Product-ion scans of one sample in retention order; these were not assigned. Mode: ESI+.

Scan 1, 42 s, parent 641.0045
Product m/z | intensity [%]
:-: | :-:
195.0454 | 26
225.0240 | 29
284.0151 | 47
291.1177 | 34
356.8773 | 29
358.2288 | 27
509.6938 | 30
602.0346 | 100
623.0683 | 28
640.9996 | 98

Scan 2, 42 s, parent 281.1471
Product m/z | intensity [%]
:-: | :-:
93.0693 | 13
117.0742 | 10
119.0476 | 16
136.0751 | 100
147.0411 | 17
182.0873 | 24
245.0580 | 10
245.2348 | 14
247.2395 | 10
281.1489 | 20

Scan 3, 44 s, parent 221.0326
Product m/z | intensity [%]
:-: | :-:
118.0713 | 9
119.0709 | 17
131.0894 | 7
134.0057 | 7
144.0744 | 6
154.9424 | 7
156.0514 | 8
158.1038 | 7
176.1084 | 100
177.1037 | 6

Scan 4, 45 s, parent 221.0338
Product m/z | intensity [%]
:-: | :-:
91.0522 | 8
102.9697 | 14
119.0722 | 16
120.0248 | 8
120.0663 | 10
130.0671 | 8
152.0287 | 8
158.0969 | 26
170.7919 | 11
176.1067 | 100

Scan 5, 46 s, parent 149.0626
Product m/z | intensity [%]
:-: | :-:
83.0525 | 8
88.0256 | 7
105.0323 | 7
116.0071 | 7
130.0344 | 3
131.9725 | 4
132.0039 | 4
139.0417 | 8
149.0589 | 100

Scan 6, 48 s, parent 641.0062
Product m/z | intensity [%]
:-: | :-:
215.0005 | 29
249.9251 | 26
254.9526 | 25
397.9958 | 25
474.0887 | 28
577.9432 | 25
594.2601 | 25
595.1571 | 29
602.0275 | 75
641.0034 | 100

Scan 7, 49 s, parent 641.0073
Product m/z | intensity [%]
:-: | :-:
325.0349 | 22
328.1898 | 20
334.9563 | 20
411.4066 | 22
415.9888 | 18
421.6735 | 25
433.0981 | 20
442.0320 | 20
602.0279 | 25
641.0034 | 100

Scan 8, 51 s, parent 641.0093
Product m/z | intensity [%]
:-: | :-:
304.0708 | 26
376.9599 | 23
423.1133 | 24
455.9759 | 35
539.9291 | 22
582.0142 | 22
601.9453 | 30
602.0225 | 89
622.0251 | 24
641.0072 | 100

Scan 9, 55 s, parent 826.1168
Product m/z | intensity [%]
:-: | :-:
146.0586 | 6
188.0695 | 40
205.0960 | 41
206.1004 | 7
290.9220 | 5
477.9923 | 6
558.0193 | 6
622.0309 | 100
623.0319 | 16
643.9997 | 9

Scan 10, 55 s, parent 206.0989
Product m/z | intensity [%]
:-: | :-:
118.0643 | 15
130.0658 | 5
132.0807 | 5
144.0780 | 7
146.0596 | 39
147.0658 | 4
159.0899 | 12
170.0599 | 4
188.0710 | 100
189.0730 | 14

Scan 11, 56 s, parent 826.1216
Product m/z | intensity [%]
:-: | :-:
146.0594 | 8
188.0692 | 20
189.0726 | 6
203.0502 | 4
205.0966 | 26
540.0060 | 8
621.9624 | 8
622.0280 | 100
623.0278 | 8
644.0010 | 5

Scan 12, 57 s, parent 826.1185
Product m/z | intensity [%]
:-: | :-:
188.0702 | 21
203.0535 | 4
205.0971 | 38
245.9352 | 4
540.0090 | 6
558.0123 | 4
622.0288 | 100
623.0328 | 17
624.0331 | 4
644.0145 | 7

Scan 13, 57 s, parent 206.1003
Product m/z | intensity [%]
:-: | :-:
118.0631 | 14
132.0795 | 8
143.0720 | 4
144.0805 | 14
146.0594 | 32
147.0643 | 5
159.0926 | 6
170.0606 | 4
188.0711 | 100
189.0746 | 7

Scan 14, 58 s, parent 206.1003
Product m/z | intensity [%]
:-: | :-:
118.0637 | 10
132.0801 | 5
143.0724 | 5
144.0800 | 11
146.0594 | 32
147.0620 | 3
159.0905 | 5
170.0590 | 3
188.0703 | 100
189.0748 | 10

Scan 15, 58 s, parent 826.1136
Product m/z | intensity [%]
:-: | :-:
146.0581 | 7
188.0711 | 19
205.0970 | 25
415.9733 | 4
475.9942 | 5
477.9868 | 6
540.0023 | 9
622.0285 | 100
623.0356 | 9
644.0145 | 6

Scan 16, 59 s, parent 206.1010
Product m/z | intensity [%]
:-: | :-:
118.0645 | 14
132.0792 | 6
142.0648 | 4
143.0738 | 5
144.0811 | 12
146.0597 | 38
159.0913 | 7
170.0607 | 4
188.0709 | 100
189.0722 | 11

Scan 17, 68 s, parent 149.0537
Product m/z | intensity [%]
:-: | :-:
77.0394 | 39
98.9916 | 37
102.9710 | 35
105.0322 | 100
117.0189 | 47
125.0278 | 43
128.0186 | 100
130.0904 | 53
132.0054 | 61
135.0289 | 78

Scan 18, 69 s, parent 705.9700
Product m/z | intensity [%]
:-: | :-:
152.0660 | 8
157.0826 | 9
348.8046 | 9
373.9702 | 8
415.1439 | 8
422.9999 | 8
534.5374 | 8
607.2896 | 12
644.0080 | 100
645.0043 | 12

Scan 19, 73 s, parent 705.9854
Product m/z | intensity [%]
:-: | :-:
197.0692 | 6
237.9731 | 7
309.9752 | 6
597.8027 | 6
602.0104 | 8
602.0438 | 8
643.9534 | 7
644.0114 | 100
645.0035 | 16
705.9782 | 26

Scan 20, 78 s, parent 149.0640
Product m/z | intensity [%]
:-: | :-:
88.0152 | 27
95.0285 | 28
95.0501 | 26
97.9894 | 37
100.0995 | 33
119.9437 | 28
122.0193 | 100
130.9615 | 26
131.9994 | 76
141.0270 | 44

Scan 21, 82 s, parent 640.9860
Product m/z | intensity [%]
:-: | :-:
268.9863 | 59
341.0019 | 63
455.9830 | 72
457.1724 | 57
470.4584 | 57
541.9959 | 83
548.9370 | 67
597.9971 | 61
602.0202 | 100
638.0020 | 67

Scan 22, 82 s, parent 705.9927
Product m/z | intensity [%]
:-: | :-:
235.9963 | 7
271.9386 | 9
335.1910 | 6
454.9875 | 9
602.0212 | 14
603.0326 | 8
644.0109 | 100
645.0071 | 17
658.9084 | 7
677.9877 | 9

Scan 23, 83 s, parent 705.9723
Product m/z | intensity [%]
:-: | :-:
187.9511 | 5
335.9908 | 6
372.0147 | 5
485.4533 | 5
602.0212 | 11
644.0095 | 100
645.0111 | 18
650.1432 | 6
685.9929 | 6
687.5141 | 5

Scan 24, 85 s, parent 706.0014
Product m/z | intensity [%]
:-: | :-:
251.9160 | 8
348.1067 | 10
373.9330 | 6
379.0153 | 6
444.1583 | 6
520.9952 | 7
602.0182 | 10
622.0248 | 6
644.0085 | 100
645.0212 | 8

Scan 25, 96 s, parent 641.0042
Product m/z | intensity [%]
:-: | :-:
85.0270 | 19
231.8963 | 20
247.0920 | 21
330.1283 | 19
451.9308 | 19
517.8846 | 23
583.0378 | 19
602.0143 | 55
639.3264 | 36
641.0093 | 100

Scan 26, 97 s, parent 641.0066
Product m/z | intensity [%]
:-: | :-:
130.0143 | 14
344.2100 | 20
417.9416 | 14
457.9756 | 15
518.0159 | 18
536.6352 | 15
602.0244 | 74
603.0465 | 14
639.3326 | 27
641.0076 | 100

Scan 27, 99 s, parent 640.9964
Product m/z | intensity [%]
:-: | :-:
254.9276 | 36
268.9901 | 25
279.1693 | 28
415.9688 | 25
441.4321 | 25
582.0172 | 33
602.0255 | 95
603.0345 | 51
624.1530 | 29
641.0025 | 100

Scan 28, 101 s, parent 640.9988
Product m/z | intensity [%]
:-: | :-:
156.9957 | 11
322.9023 | 12
333.0942 | 14
365.6690 | 13
442.0657 | 12
521.9836 | 11
582.0137 | 24
602.0206 | 34
639.3344 | 20
641.0068 | 100

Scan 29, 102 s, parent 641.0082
Product m/z | intensity [%]
:-: | :-:
285.9487 | 69
429.2133 | 92
437.1335 | 62
455.9972 | 90
459.1884 | 73
462.8502 | 69
582.0226 | 83
602.0256 | 79
602.0423 | 90
639.3357 | 100

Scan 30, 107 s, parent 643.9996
Product m/z | intensity [%]
:-: | :-:
217.8723 | 2
229.0791 | 3
309.1982 | 2
400.1276 | 2
462.0196 | 2
602.0239 | 5
632.0179 | 2
640.9970 | 13
641.5033 | 7
644.0081 | 100

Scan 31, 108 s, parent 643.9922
Product m/z | intensity [%]
:-: | :-:
313.9426 | 13
393.0750 | 14
467.1006 | 13
500.0558 | 17
602.0231 | 36
602.2697 | 14
603.0324 | 33
622.0291 | 16
641.0022 | 100
641.5225 | 27

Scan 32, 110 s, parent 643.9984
Product m/z | intensity [%]
:-: | :-:
149.0592 | 19
238.0436 | 20
337.0971 | 19
339.1834 | 17
410.0190 | 22
433.9522 | 32
602.0172 | 33
638.0172 | 25
640.9957 | 100
641.5076 | 27

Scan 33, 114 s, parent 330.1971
Product m/z | intensity [%]
:-: | :-:
86.0952 | 9
98.0567 | 8
111.0802 | 7
149.0592 | 100
154.9371 | 7
156.0803 | 13
167.0505 | 8
225.1333 | 11
227.0237 | 8
265.2519 | 9

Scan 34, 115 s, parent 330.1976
Product m/z | intensity [%]
:-: | :-:
98.0590 | 8
149.0593 | 100
150.0594 | 10
156.0725 | 10
183.1422 | 6
187.1463 | 9
195.1176 | 9
274.1571 | 25
294.1822 | 7
330.2020 | 9

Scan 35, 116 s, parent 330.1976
Product m/z | intensity [%]
:-: | :-:
86.0975 | 50
110.0691 | 31
126.0531 | 32
149.0594 | 100
156.0748 | 53
183.1485 | 63
195.1098 | 21
211.1433 | 54
274.1557 | 31
330.1947 | 42

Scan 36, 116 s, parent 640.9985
Product m/z | intensity [%]
:-: | :-:
166.0163 | 14
235.0615 | 12
254.9310 | 12
289.9760 | 12
325.9496 | 13
358.0301 | 12
518.0020 | 16
581.9989 | 15
602.0278 | 32
640.9996 | 100

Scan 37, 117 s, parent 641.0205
Product m/z | intensity [%]
:-: | :-:
120.0821 | 30
126.9704 | 28
172.1103 | 31
331.2180 | 54
336.9560 | 29
455.9874 | 49
540.0073 | 33
559.9350 | 48
602.0209 | 100
602.0674 | 34

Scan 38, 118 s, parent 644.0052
Product m/z | intensity [%]
:-: | :-:
211.1404 | 4
407.0091 | 4
449.8821 | 4
455.9744 | 4
579.9492 | 4
602.0186 | 10
622.0398 | 8
641.0020 | 17
641.5023 | 4
644.0095 | 100

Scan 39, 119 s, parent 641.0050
Product m/z | intensity [%]
:-: | :-:
221.0992 | 17
299.2591 | 20
309.9633 | 19
330.2047 | 51
350.9590 | 25
373.1558 | 17
519.9995 | 21
581.9970 | 19
602.0212 | 61
641.0030 | 100

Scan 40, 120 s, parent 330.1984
Product m/z | intensity [%]
:-: | :-:
86.0964 | 100
120.0798 | 19
156.0773 | 65
183.1487 | 71
211.1448 | 80
225.1298 | 36
255.1426 | 21
274.1577 | 83
312.1929 | 31
330.1987 | 65

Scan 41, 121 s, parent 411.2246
Product m/z | intensity [%]
:-: | :-:
156.0766 | 24
212.1286 | 23
248.1422 | 11
309.1823 | 10
330.7031 | 14
369.1999 | 30
393.2192 | 100
393.7171 | 29
402.2237 | 38
411.2216 | 21

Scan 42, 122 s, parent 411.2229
Product m/z | intensity [%]
:-: | :-:
156.0772 | 29
212.1259 | 11
230.1390 | 24
330.2020 | 10
369.2044 | 11
393.2156 | 100
393.7151 | 39
394.2113 | 14
402.2246 | 21
411.2220 | 23

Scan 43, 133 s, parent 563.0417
Product m/z | intensity [%]
:-: | :-:
167.0668 | 12
209.1276 | 8
228.0557 | 8
292.9765 | 15
293.0137 | 100
294.0132 | 25
312.2146 | 10
331.6738 | 8
414.0597 | 9
467.4769 | 10

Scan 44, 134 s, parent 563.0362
Product m/z | intensity [%]
:-: | :-:
156.0089 | 9
271.0269 | 6
292.9663 | 4
293.0143 | 100
294.0088 | 10
295.0171 | 13
311.0247 | 11
344.9925 | 4
535.7627 | 4
537.0524 | 4

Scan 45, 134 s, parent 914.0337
Product m/z | intensity [%]
:-: | :-:
293.0146 | 100
294.0195 | 23
295.0041 | 6
311.0271 | 26
551.6197 | 8
598.5531 | 6
624.0380 | 6
644.0135 | 12
705.9842 | 6
865.9789 | 8

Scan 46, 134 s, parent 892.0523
Product m/z | intensity [%]
:-: | :-:
156.0119 | 15
271.0314 | 60
272.0315 | 9
289.9477 | 3
475.9866 | 3
540.0063 | 5
558.0220 | 4
621.9640 | 7
622.0302 | 100
623.0275 | 5

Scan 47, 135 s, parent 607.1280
Product m/z | intensity [%]
:-: | :-:
130.0573 | 8
162.0544 | 11
293.0144 | 15
337.1059 | 100
338.1069 | 39
343.9754 | 7
344.9955 | 9
360.9749 | 9
363.0072 | 12
604.3418 | 9

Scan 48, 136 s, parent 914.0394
Product m/z | intensity [%]
:-: | :-:
259.7110 | 10
293.0132 | 100
376.0446 | 9
453.1113 | 9
495.0132 | 10
593.3458 | 10
644.0208 | 16
666.3064 | 10
668.0717 | 9
691.0454 | 12

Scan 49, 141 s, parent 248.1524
Product m/z | intensity [%]
:-: | :-:
112.1141 | 17
119.0482 | 10
129.1370 | 10
147.0440 | 10
155.1179 | 43
225.0923 | 87
226.0953 | 17
229.2027 | 27
240.1415 | 10
248.1533 | 100

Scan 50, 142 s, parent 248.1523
Product m/z | intensity [%]
:-: | :-:
112.1116 | 16
129.1372 | 9
155.1164 | 22
210.0676 | 8
225.0909 | 100
226.0951 | 16
227.1495 | 9
229.2010 | 54
240.1387 | 10
248.1517 | 94

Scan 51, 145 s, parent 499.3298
Product m/z | intensity [%]
:-: | :-:
155.1153 | 6
206.1185 | 7
225.0903 | 5
226.0914 | 10
253.0865 | 7
467.2721 | 10
468.2762 | 5
496.3018 | 100
497.3014 | 38
499.3297 | 25

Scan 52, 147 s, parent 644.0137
Product m/z | intensity [%]
:-: | :-:
140.9961 | 3
237.0771 | 3
250.9150 | 3
480.2281 | 3
550.5183 | 3
602.0262 | 12
640.9979 | 20
641.4387 | 3
641.5103 | 6
644.0133 | 100

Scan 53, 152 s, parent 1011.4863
Product m/z | intensity [%]
:-: | :-:
366.1360 | 12
414.1979 | 12
482.2582 | 67
483.2554 | 16
539.2911 | 15
584.2720 | 21
622.0228 | 21
701.0234 | 13
1008.4662 | 13
1011.4906 | 100

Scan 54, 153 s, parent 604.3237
Product m/z | intensity [%]
:-: | :-:
198.1142 | 29
206.1156 | 47
207.1215 | 17
216.1263 | 17
275.1771 | 29
520.2781 | 25
532.2719 | 18
550.2979 | 18
602.3112 | 33
604.3207 | 100

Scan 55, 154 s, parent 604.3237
Product m/z | intensity [%]
:-: | :-:
198.1129 | 14
205.1361 | 18
206.1178 | 63
216.1259 | 11
275.1833 | 12
277.1905 | 14
520.2814 | 12
521.2884 | 18
550.2893 | 16
604.3201 | 100

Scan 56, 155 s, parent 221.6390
Product m/z | intensity [%]
:-: | :-:
78.0442 | 5
107.0486 | 100
108.0540 | 18
121.0658 | 17
147.0463 | 6
149.0583 | 4
167.0736 | 4
178.0862 | 4
206.1173 | 45
207.1200 | 13

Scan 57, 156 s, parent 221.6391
Product m/z | intensity [%]
:-: | :-:
98.0879 | 3
107.0489 | 100
108.0534 | 8
112.1127 | 4
121.0632 | 5
147.0454 | 4
149.0559 | 4
206.1176 | 31
207.1253 | 6
208.1197 | 4

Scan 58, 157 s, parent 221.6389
Product m/z | intensity [%]
:-: | :-:
99.0204 | 5
107.0483 | 100
121.0638 | 8
127.1182 | 4
147.0447 | 6
148.0447 | 5
160.0573 | 7
199.0471 | 4
206.1175 | 44
207.1258 | 8

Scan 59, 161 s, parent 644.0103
Product m/z | intensity [%]
:-: | :-:
125.9759 | 4
129.1071 | 5
221.1186 | 5
309.9589 | 4
312.1479 | 6
335.1134 | 5
582.0169 | 8
602.0154 | 17
641.0176 | 12
644.0125 | 100

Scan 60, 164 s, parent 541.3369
Product m/z | intensity [%]
:-: | :-:
140.0667 | 15
147.9940 | 12
199.0995 | 13
206.1178 | 30
221.1258 | 18
250.9532 | 14
277.1949 | 18
365.9948 | 13
478.0467 | 13
541.3444 | 100

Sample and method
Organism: Homo sapiens
MS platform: impact
Preparation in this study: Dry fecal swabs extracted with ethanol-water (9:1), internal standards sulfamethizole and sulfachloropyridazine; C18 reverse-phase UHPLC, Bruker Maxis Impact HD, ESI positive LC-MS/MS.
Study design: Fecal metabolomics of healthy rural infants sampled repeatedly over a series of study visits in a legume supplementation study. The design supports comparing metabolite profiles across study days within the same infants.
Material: feces
Clinical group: healthy
Time: day 6
Method: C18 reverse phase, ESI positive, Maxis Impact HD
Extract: ethanol-water (9:1)
Project: Malawi Legume Study
Repository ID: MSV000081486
